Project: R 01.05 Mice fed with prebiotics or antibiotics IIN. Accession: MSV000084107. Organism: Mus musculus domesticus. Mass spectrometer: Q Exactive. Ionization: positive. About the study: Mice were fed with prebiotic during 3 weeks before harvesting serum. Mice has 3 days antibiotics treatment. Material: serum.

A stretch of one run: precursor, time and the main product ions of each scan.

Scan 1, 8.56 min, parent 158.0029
[148.0184,16]
[141.0181,6]
[130.0081,16]
[125.0027,100]
[120.0239,7]
[106.9924,47]
[97.0081,66]
[78.9976,14]
[55.9352,6]

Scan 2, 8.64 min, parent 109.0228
[89.9945,36]
[87.9709,36]
[79.9534,34]
[72.9377,37]
[68.0503,64]
[67.0551,100]

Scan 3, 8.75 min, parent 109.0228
[102.0809,37]
[92.1249,35]
[81.0705,42]
[68.0500,48]
[67.0550,100]

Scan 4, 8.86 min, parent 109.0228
[92.1305,55]
[87.0045,100]
[84.1009,53]
[68.0502,78]
[67.0550,93]

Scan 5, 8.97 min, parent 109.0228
[90.9484,40]
[87.0049,48]
[86.0072,33]
[81.0709,41]
[72.9377,73]
[68.0502,50]
[67.0549,100]

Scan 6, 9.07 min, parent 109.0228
[81.0704,42]
[72.9376,46]
[68.0502,56]
[67.0551,100]

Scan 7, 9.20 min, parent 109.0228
[94.9411,37]
[87.0048,55]
[86.0078,37]
[81.0705,37]
[80.0497,39]
[72.9380,44]
[71.9412,54]
[68.0504,55]
[67.0549,100]

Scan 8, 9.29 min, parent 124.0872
[124.0872,100]
[112.0398,26]
[96.0452,14]
[61.9492,5]

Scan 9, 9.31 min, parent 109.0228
[101.8870,43]
[87.0045,44]
[81.0707,62]
[72.9376,56]
[68.0503,83]
[67.0551,100]
[59.0557,39]

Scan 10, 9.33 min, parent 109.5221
[87.0044,100]
[84.0249,57]
[72.9379,85]

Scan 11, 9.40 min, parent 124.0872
[124.0872,100]
[121.8866,5]
[112.0396,19]
[96.0449,16]

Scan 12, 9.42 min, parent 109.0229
[87.0045,85]
[86.0068,44]
[81.0707,64]
[72.9379,60]
[68.0503,100]
[67.0550,62]

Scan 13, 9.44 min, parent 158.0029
[158.0033,4]
[148.0185,21]
[141.0184,5]
[130.0078,17]
[125.0027,100]
[120.0238,12]
[106.9924,50]
[97.0082,66]
[78.9978,16]
[58.0659,4]
[55.9352,5]

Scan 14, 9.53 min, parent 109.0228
[87.0047,62]
[81.0703,43]
[72.9377,47]
[68.0502,100]
[67.0550,60]

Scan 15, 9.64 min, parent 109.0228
[87.0047,44]
[72.9379,56]
[70.9424,29]
[68.0502,72]
[67.0550,100]
[60.9062,29]

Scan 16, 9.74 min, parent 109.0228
[96.8601,37]
[87.0048,73]
[86.8943,40]
[72.9376,69]
[68.0503,54]
[67.0551,100]

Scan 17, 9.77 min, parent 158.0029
[158.0025,4]
[148.0186,19]
[141.0182,10]
[130.0085,15]
[125.0027,100]
[120.0239,12]
[112.1123,5]
[112.0761,5]
[106.9924,42]
[97.0081,68]
[78.9978,12]
[69.0978,5]

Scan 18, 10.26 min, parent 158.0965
[158.0965,100]
[148.0186,8]
[141.0181,8]
[130.0084,7]
[125.0027,45]
[120.0239,7]
[117.9598,3]
[112.1124,2]
[106.9924,19]
[97.0081,32]
[78.9977,7]
[72.0448,2]
[55.9351,3]

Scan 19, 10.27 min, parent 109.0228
[90.9483,53]
[88.0021,29]
[72.9379,81]
[68.0503,100]
[67.0550,78]
[53.9509,31]

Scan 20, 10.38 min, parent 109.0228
[90.9483,31]
[87.0048,42]
[72.9379,56]
[68.0502,54]
[68.0244,100]
[67.0549,44]
[66.9674,31]

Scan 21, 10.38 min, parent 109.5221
[87.0047,100]
[72.9379,50]
[56.0147,40]
[55.9353,41]

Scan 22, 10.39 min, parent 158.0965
[158.0965,100]
[148.0186,10]
[141.0185,9]
[130.0085,8]
[125.0028,43]
[120.0237,3]
[117.9596,3]
[112.1123,2]
[106.9924,22]
[97.0082,27]
[78.9977,4]
[72.0450,2]
[58.0659,2]
[55.9353,2]

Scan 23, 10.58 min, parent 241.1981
[241.1976,26]
[200.2010,22]
[116.0530,24]
[115.0576,6]
[93.0372,100]
[75.0268,36]
[57.0706,7]
[55.0551,5]

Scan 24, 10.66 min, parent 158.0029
[158.0043,7]
[148.0187,25]
[141.0186,11]
[130.0080,15]
[125.0028,100]
[120.0240,15]
[112.1130,4]
[106.9924,51]
[97.0081,75]
[78.9978,20]
[75.1066,4]
[56.0503,5]

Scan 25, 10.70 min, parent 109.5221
[96.7182,80]
[72.9381,81]
[71.1844,67]
[69.2663,100]
[66.2769,80]
[60.0813,70]

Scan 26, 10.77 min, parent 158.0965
[158.0966,100]
[148.0187,9]
[141.0183,8]
[130.0083,7]
[125.0028,44]
[120.0239,4]
[117.9598,3]
[112.1127,2]
[112.0762,2]
[106.9923,15]
[97.0081,26]
[78.9978,7]
[76.9337,2]
[58.0659,2]
[55.9352,3]

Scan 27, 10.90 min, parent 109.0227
[87.0045,87]
[72.9378,93]
[68.0501,52]
[67.0549,100]

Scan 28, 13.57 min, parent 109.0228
[89.9412,57]
[72.9378,97]
[68.0502,100]

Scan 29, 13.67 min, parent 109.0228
[87.0048,81]
[72.9379,74]
[68.0503,100]

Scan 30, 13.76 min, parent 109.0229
[87.0049,53]
[73.6271,41]
[68.7957,41]
[68.7924,67]
[68.0502,100]

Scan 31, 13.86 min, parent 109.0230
[72.9381,52]
[68.1894,33]
[67.7723,100]
[67.7685,81]
[57.2655,30]
[55.9350,33]

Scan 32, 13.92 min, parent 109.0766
[109.0766,100]
[97.5154,2]
[94.4525,2]
[87.0050,2]
[79.5093,2]
[68.0502,6]
[66.6385,2]

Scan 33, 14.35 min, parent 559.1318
[559.1324,100]
[244.9329,2]
[70.0471,1]
[62.9081,2]

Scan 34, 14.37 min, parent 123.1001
[123.1002,100]
[83.0610,2]
[82.0657,1]
[82.0533,2]

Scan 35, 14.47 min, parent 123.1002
[123.1004,100]
[83.0613,2]
[82.0659,1]
[82.0535,1]
[81.0709,1]

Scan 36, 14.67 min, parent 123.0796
[84.9226,23]
[83.0612,70]
[82.0534,100]
[59.9877,21]

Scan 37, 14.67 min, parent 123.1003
[123.1001,100]
[83.0610,2]
[82.0657,1]
[80.0582,1]

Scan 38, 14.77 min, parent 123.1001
[123.1004,100]
[96.8971,1]
[83.0613,2]
[82.0660,1]
[82.0532,1]
[80.0583,1]

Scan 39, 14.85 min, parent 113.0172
[84.0896,43]
[83.1083,27]
[83.0610,90]
[81.9032,34]
[72.8991,33]
[72.0817,34]
[70.0661,33]
[58.0660,100]

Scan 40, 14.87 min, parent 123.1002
[123.1003,100]
[83.0610,2]
[82.0659,1]
[82.0533,3]
[80.0584,1]

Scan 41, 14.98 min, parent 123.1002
[123.1006,100]
[83.0611,3]
[82.0659,1]
[82.0535,1]

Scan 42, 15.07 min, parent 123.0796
[89.6203,52]
[80.5083,53]
[78.5660,56]
[68.5957,100]
[54.2515,44]

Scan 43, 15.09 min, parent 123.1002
[123.1003,100]
[83.0611,2]
[82.0658,1]
[82.0535,1]
[80.0585,1]

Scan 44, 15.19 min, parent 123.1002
[123.1002,100]
[83.0611,3]
[82.0533,18]
[79.0554,1]

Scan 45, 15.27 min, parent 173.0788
[173.0787,100]
[159.1050,10]
[132.0812,25]
[90.9773,26]
[86.0973,12]
[58.0661,14]

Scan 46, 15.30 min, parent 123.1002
[123.1003,100]
[91.9371,1]
[83.0612,1]
[82.0659,1]
[82.0534,1]

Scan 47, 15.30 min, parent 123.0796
[83.0612,100]
[82.0657,30]
[82.0531,84]

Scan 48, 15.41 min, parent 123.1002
[123.1002,100]
[83.0610,1]
[82.0741,1]
[82.0658,1]

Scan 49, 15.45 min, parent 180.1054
[180.1054,100]
[139.9882,6]
[120.0117,7]
[116.9721,8]
[115.0066,2]
[97.1177,1]
[96.9958,29]
[60.0817,35]
[57.9356,2]

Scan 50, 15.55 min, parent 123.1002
[123.1002,100]
[108.0772,1]
[103.0026,1]
[83.0611,2]
[82.0658,1]
[70.0183,1]
[69.0040,1]

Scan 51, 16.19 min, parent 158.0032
[153.9562,11]
[146.9618,18]
[135.9456,14]
[128.9512,25]
[125.9615,7]
[125.0030,100]
[117.9600,4]
[111.9689,5]
[107.9511,4]
[106.9925,43]
[97.0083,59]
[90.9483,9]
[88.9692,6]
[78.9978,13]
[72.9380,15]
[55.9353,84]
